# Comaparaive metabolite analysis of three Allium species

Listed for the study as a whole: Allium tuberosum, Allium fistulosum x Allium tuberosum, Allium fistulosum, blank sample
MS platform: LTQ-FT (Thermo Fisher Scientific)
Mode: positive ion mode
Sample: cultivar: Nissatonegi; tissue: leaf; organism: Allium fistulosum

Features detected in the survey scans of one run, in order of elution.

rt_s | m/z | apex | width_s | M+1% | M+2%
1842 | 317.090 | 3.4e4 | 67 | - | -
1842 | 315.089 | 1.4e4 | 63 | - | -
1842 | 489.036 | 1.1e4 | 21 | - | -
1844 | 464.130 | 1.0e4 | 14 | - | -
1848 | 648.103 | 2.3e4 | 27 | - | -
1850 | 249.206 | 3.8e4 | 87 | - | -
1852 | 535.051 | 1.8e4 | 43 | - | -
1852 | 380.043 | 1.2e4 | 19 | - | -
1853 | 1017.077 | 2.8e4 | 14 | 112 | -
1853 | 541.280 | 2.8e4 | 19 | - | -
1853 | 284.097 | 1.7e4 | 62 | - | -
1853 | 195.087 | 1.4e4 | 21 | - | -
1855 | 317.090 | 2.9e4 | 19 | - | -
1857 | 359.749 | 2.0e4 | 18 | - | -
1857 | 274.007 | 1.5e4 | 18 | - | -
1859 | 609.309 | 1.2e4 | 10 | - | -
1861 | 223.064 | 4.6e4 | 16 | - | -
1863 | 215.522 | 2.4e4 | 8 | - | -
1865 | 282.096 | 1.2e4 | 25 | - | -
1865 | 612.289 | 1.1e4 | 21 | - | -
1867 | 266.232 | 3.7e4 | 112 | - | -
1869 | 469.353 | 5.5e4 | 102 | - | -
1871 | 235.028 | 2.0e4 | 10 | - | -
1871 | 554.175 | 1.8e4 | 135 | - | -
1871 | 195.088 | 1.3e4 | 16 | - | -
1873 | 258.966 | 5.8e4 | 18 | - | -
1873 | 142.097 | 3.3e4 | 27 | - | -
1873 | 862.314 | 2.7e4 | 39 | - | -
1873 | 269.814 | 1.9e4 | 27 | - | -
1873 | 215.522 | 1.3e4 | 17 | - | -
1875 | 283.031 | 4.0e4 | 21 | - | -
1879 | 639.208 | 3.1e4 | 25 | - | -
1879 | 1017.328 | 3.0e4 | 47 | - | -
1879 | 810.448 | 2.6e4 | 162 | - | -
1881 | 215.847 | 1.6e4 | 14 | - | -
1883 | 258.966 | 8.0e4 | 14 | - | -
1883 | 382.029 | 1.7e4 | 47 | - | -
1885 | 380.036 | 1.7e4 | 77 | - | -
1885 | 1132.739 | 1.3e4 | 8 | - | -
1886 | 469.353 | 4.8e4 | 83 | - | -
1886 | 243.071 | 3.9e4 | 12 | - | -
1886 | 224.013 | 1.8e4 | 12 | - | -
1886 | 450.093 | 1.6e4 | 17 | - | -
1888 | 253.038 | 6.2e4 | 21 | - | -
1888 | 861.311 | 4.6e4 | 35 | - | -
1888 | 142.097 | 3.4e4 | 29 | - | -
1888 | 422.061 | 1.7e4 | 25 | - | -
1888 | 195.087 | 1.1e4 | 17 | - | -
1890 | 578.311 | 2.4e4 | 37 | - | -
1890 | 359.747 | 2.3e4 | 56 | - | -
1890 | 215.522 | 1.5e4 | 17 | - | -
1892 | 235.028 | 7.7e4 | 19 | - | -
1892 | 264.090 | 3.5e4 | 66 | - | -
1892 | 546.017 | 3.2e4 | 37 | - | -
1892 | 428.944 | 2.8e4 | 10 | - | -
1892 | 242.077 | 1.3e4 | 23 | - | -
1894 | 315.089 | 1.9e4 | 83 | - | -
1896 | 628.194 | 2.0e4 | 64 | - | -
1896 | 541.280 | 1.9e4 | 41 | - | -
1896 | 620.035 | 1.8e4 | 33 | - | -
1896 | 227.983 | 1.8e4 | 35 | - | -
1898 | 535.052 | 2.0e4 | 35 | - | -
1898 | 195.088 | 1.5e4 | 12 | - | -
1900 | 223.064 | 4.7e4 | 12 | - | -
1900 | 258.967 | 2.8e4 | 18 | - | -
1900 | 309.997 | 1.8e4 | 72 | - | -
1900 | 419.190 | 1.8e4 | 18 | - | -
1904 | 359.754 | 1.5e4 | 14 | - | -
1904 | 489.036 | 1.2e4 | 27 | - | -
1906 | 377.041 | 6.0e4 | 151 | - | -
1906 | 405.035 | 3.8e4 | 50 | - | -
1906 | 415.017 | 2.3e4 | 17 | - | -
1906 | 198.185 | 1.3e4 | 66 | - | -
1908 | 223.064 | 6.9e4 | 17 | - | -
1908 | 283.031 | 5.6e4 | 15 | - | -
1908 | 264.090 | 3.1e4 | 12 | - | -
1908 | 242.077 | 1.7e4 | 31 | - | -
1910 | 1495.660 | 2.1e4 | 36 | - | -
1910 | 269.809 | 1.9e4 | 52 | - | -
1910 | 464.131 | 1.5e4 | 19 | - | -
1910 | 506.098 | 1.3e4 | 14 | - | -
1912 | 332.279 | 3.4e4 | 8 | - | -
1914 | 376.032 | 2.4e4 | 79 | - | -
1914 | 1120.728 | 2.0e4 | 44 | - | -
1914 | 578.812 | 1.2e4 | 33 | - | -
1915 | 258.966 | 8.2e4 | 7 | - | -
1915 | 243.071 | 4.5e4 | 40 | - | -
1917 | 389.011 | 3.8e4 | 9 | - | -
1917 | 611.168 | 1.6e4 | 27 | - | -
1919 | 327.057 | 7.8e4 | 9 | - | -
1919 | 393.990 | 6.7e4 | 32 | - | -
1919 | 561.230 | 3.8e4 | 9 | - | -
1919 | 620.035 | 3.0e4 | 29 | - | -
1919 | 469.970 | 2.3e4 | 11 | - | -
1919 | 382.029 | 1.8e4 | 25 | - | -
1921 | 347.984 | 4.5e4 | 17 | - | -
1921 | 381.035 | 3.2e4 | 81 | - | -
1921 | 609.241 | 1.8e4 | 32 | - | -
1921 | 253.041 | 1.2e4 | 31 | - | -
1923 | 142.097 | 3.4e4 | 19 | - | -
1923 | 936.429 | 2.0e4 | 33 | - | -
1923 | 195.088 | 1.4e4 | 13 | - | -
1925 | 269.809 | 2.0e4 | 27 | - | -
1927 | 264.090 | 3.4e4 | 12 | - | -
1929 | 539.625 | 2.6e4 | 32 | - | -
1929 | 309.996 | 1.2e4 | 8 | - | -
1933 | 224.012 | 7.0e4 | 8 | - | -
1933 | 243.071 | 3.5e4 | 11 | - | -
1933 | 541.280 | 2.8e4 | 19 | - | -
1934 | 546.017 | 5.8e4 | 32 | - | -
1934 | 215.522 | 5.0e4 | 27 | - | -
1934 | 347.984 | 4.5e4 | 15 | - | -
1934 | 680.074 | 3.5e4 | 17 | - | -
1934 | 270.065 | 2.6e4 | 10 | - | -
1936 | 300.511 | 7.0e4 | 27 | 22 | -
1936 | 532.029 | 6.4e4 | 6 | - | -
1936 | 406.014 | 6.1e4 | 11 | - | -
1936 | 487.059 | 5.7e4 | 11 | - | -
1936 | 397.045 | 5.4e4 | 9 | - | -
1936 | 279.998 | 4.7e4 | 8 | - | -
1936 | 557.981 | 3.8e4 | 9 | - | -
1936 | 428.944 | 3.4e4 | 13 | - | -
1936 | 936.932 | 2.1e4 | 13 | - | -
1936 | 811.436 | 2.1e4 | 106 | - | -
1936 | 818.411 | 1.9e4 | 41 | - | -
1936 | 517.064 | 1.7e4 | 13 | - | -
1938 | 810.399 | 7.5e4 | 36 | - | -
1938 | 223.064 | 5.5e4 | 31 | - | -
1938 | 560.985 | 2.5e4 | 8 | - | -
1938 | 359.740 | 1.9e4 | 11 | - | -
1940 | 215.849 | 2.0e4 | 27 | - | -
1940 | 642.929 | 1.8e4 | 25 | - | -
1940 | 317.095 | 1.1e4 | 25 | - | -
1942 | 463.130 | 5.5e4 | 132 | - | -
1942 | 811.377 | 2.1e4 | 104 | - | -
1942 | 1147.089 | 2.1e4 | 10 | - | -
1944 | 243.071 | 5.4e4 | 88 | - | -
1944 | 539.619 | 2.4e4 | 163 | - | -
1944 | 269.813 | 2.1e4 | 39 | - | -
1946 | 236.184 | 5.2e4 | 39 | - | -
1946 | 812.418 | 2.2e4 | 33 | - | -
1948 | 264.090 | 4.4e4 | 23 | - | -
1950 | 142.097 | 3.2e4 | 29 | - | -
1952 | 269.810 | 1.9e4 | 58 | - | -
1954 | 810.934 | 4.7e4 | 589 | - | -
1954 | 541.280 | 2.2e4 | 23 | - | -
1954 | 610.261 | 1.7e4 | 10 | - | -
1954 | 241.070 | 1.5e4 | 12 | - | -
1954 | 215.522 | 1.4e4 | 25 | - | -
1956 | 198.185 | 1.1e4 | 14 | - | -
1960 | 578.311 | 2.2e4 | 12 | - | -
1960 | 297.082 | 1.5e4 | 21 | - | -
1960 | 378.029 | 1.5e4 | 77 | - | -
1960 | 224.186 | 1.4e4 | 19 | - | -
1960 | 465.127 | 1.3e4 | 46 | - | -
1960 | 282.097 | 1.2e4 | 17 | - | -
1962 | 359.749 | 2.7e4 | 27 | - | -
1962 | 242.077 | 2.1e4 | 37 | - | -
1962 | 633.978 | 1.2e4 | 13 | - | -
1964 | 450.093 | 4.2e4 | 19 | - | -
1964 | 424.057 | 2.9e4 | 11 | - | -
1964 | 436.077 | 2.6e4 | 17 | - | -
1964 | 609.070 | 1.8e4 | 43 | - | -
1964 | 432.082 | 1.7e4 | 12 | - | -
1966 | 405.035 | 7.5e4 | 17 | - | -
1966 | 639.208 | 5.1e4 | 13 | - | -
1966 | 249.206 | 3.3e4 | 106 | - | -
1966 | 382.028 | 2.0e4 | 8 | - | -
1966 | 535.052 | 1.9e4 | 31 | - | -
1967 | 1495.660 | 2.2e4 | 23 | - | -
1969 | 223.064 | 6.0e4 | 23 | - | -
1969 | 315.089 | 2.1e4 | 67 | - | -
1971 | 142.098 | 2.6e4 | 13 | - | -
1973 | 253.038 | 5.6e4 | 8 | - | -
1973 | 610.304 | 1.9e4 | 76 | - | -
1975 | 540.946 | 4.8e4 | 27 | - | -
1975 | 1124.681 | 1.6e4 | 45 | - | -
1975 | 378.043 | 1.5e4 | 159 | - | -
1975 | 195.088 | 1.4e4 | 13 | - | -
1977 | 539.630 | 2.6e4 | 12 | - | -
1977 | 266.232 | 2.5e4 | 39 | - | -
1977 | 612.291 | 1.4e4 | 10 | - | -
1979 | 390.111 | 3.9e4 | 38 | - | -
1979 | 315.098 | 1.6e4 | 71 | - | -
1979 | 579.118 | 1.4e4 | 12 | - | -
1981 | 327.057 | 5.1e4 | 26 | - | -
1981 | 378.029 | 1.9e4 | 43 | - | -
1983 | 235.029 | 8.0e4 | 11 | - | -
1983 | 561.231 | 2.2e4 | 13 | - | -
1983 | 628.195 | 1.8e4 | 54 | - | -
1983 | 224.063 | 1.3e4 | 19 | - | -
1985 | 376.032 | 2.3e4 | 65 | - | -
1986 | 314.269 | 7.7e4 | 9 | - | -
1986 | 861.312 | 6.2e4 | 16 | 53 | -
1986 | 810.344 | 2.2e4 | 75 | - | -
1986 | 609.310 | 1.8e4 | 30 | - | -
1986 | 227.983 | 1.2e4 | 30 | - | -
1988 | 258.966 | 8.3e4 | 15 | - | -
1988 | 389.011 | 7.7e4 | 15 | - | -
1988 | 347.984 | 6.9e4 | 15 | - | -
